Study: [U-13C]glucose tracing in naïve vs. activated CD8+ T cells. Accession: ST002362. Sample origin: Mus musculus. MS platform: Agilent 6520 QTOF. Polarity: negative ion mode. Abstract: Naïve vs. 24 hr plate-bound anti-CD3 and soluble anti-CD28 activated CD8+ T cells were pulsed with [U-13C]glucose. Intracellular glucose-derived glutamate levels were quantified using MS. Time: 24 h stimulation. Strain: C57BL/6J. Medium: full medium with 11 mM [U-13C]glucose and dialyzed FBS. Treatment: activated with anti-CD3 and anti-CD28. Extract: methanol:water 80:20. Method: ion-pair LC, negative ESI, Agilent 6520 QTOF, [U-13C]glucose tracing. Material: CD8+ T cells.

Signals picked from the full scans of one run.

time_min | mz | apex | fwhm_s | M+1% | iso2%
1.85 | 663.030 | 2.8e3 | 2 | - | -
1.85 | 211.000 | 2.8e3 | 2 | - | -
1.85 | 691.040 | 2.8e3 | 2 | - | -
1.85 | 217.013 | 2.8e3 | 1 | - | -
1.85 | 655.042 | 2.7e3 | 1 | - | -
1.85 | 673.033 | 2.7e3 | 2 | - | -
1.85 | 709.039 | 2.7e3 | 2 | - | -
1.85 | 621.030 | 2.7e3 | 1 | - | -
1.85 | 637.038 | 2.6e3 | 2 | - | -
1.85 | 647.035 | 2.6e3 | 2 | - | -
1.85 | 677.035 | 2.6e3 | 2 | - | -
1.85 | 675.032 | 2.5e3 | 2 | - | -
1.85 | 671.038 | 2.5e3 | 1 | - | -
1.85 | 723.039 | 2.4e3 | 2 | - | -
1.85 | 667.037 | 2.4e3 | 2 | - | -
1.85 | 617.027 | 2.4e3 | 2 | - | -
1.85 | 669.040 | 2.3e3 | 2 | - | -
1.85 | 665.033 | 2.3e3 | 2 | - | -
1.85 | 685.038 | 2.3e3 | 1 | - | -
1.85 | 721.040 | 2.3e3 | 2 | - | -
1.85 | 653.035 | 2.3e3 | 2 | - | -
1.85 | 689.039 | 2.2e3 | 2 | - | -
1.85 | 737.039 | 2.2e3 | 1 | - | -
1.85 | 703.038 | 2.1e3 | 2 | - | -
1.85 | 210.052 | 2.1e3 | 1 | - | -
1.85 | 707.038 | 2.1e3 | 1 | - | -
1.85 | 205.004 | 2.0e3 | 2 | - | -
1.85 | 679.036 | 2.0e3 | 2 | - | -
1.85 | 739.038 | 1.9e3 | 2 | - | -
1.85 | 693.036 | 1.9e3 | 1 | - | -
1.85 | 697.040 | 1.8e3 | 1 | - | -
1.85 | 717.039 | 1.8e3 | 2 | - | -
1.85 | 727.034 | 1.8e3 | 2 | - | -
1.85 | 725.037 | 1.8e3 | 2 | - | -
1.85 | 715.040 | 1.8e3 | 1 | - | -
1.85 | 711.038 | 1.8e3 | 3 | - | -
1.85 | 713.036 | 1.8e3 | 1 | - | -
1.85 | 211.055 | 1.7e3 | 2 | - | -
1.85 | 755.044 | 1.7e3 | 2 | - | -
1.85 | 733.044 | 1.6e3 | 2 | - | -
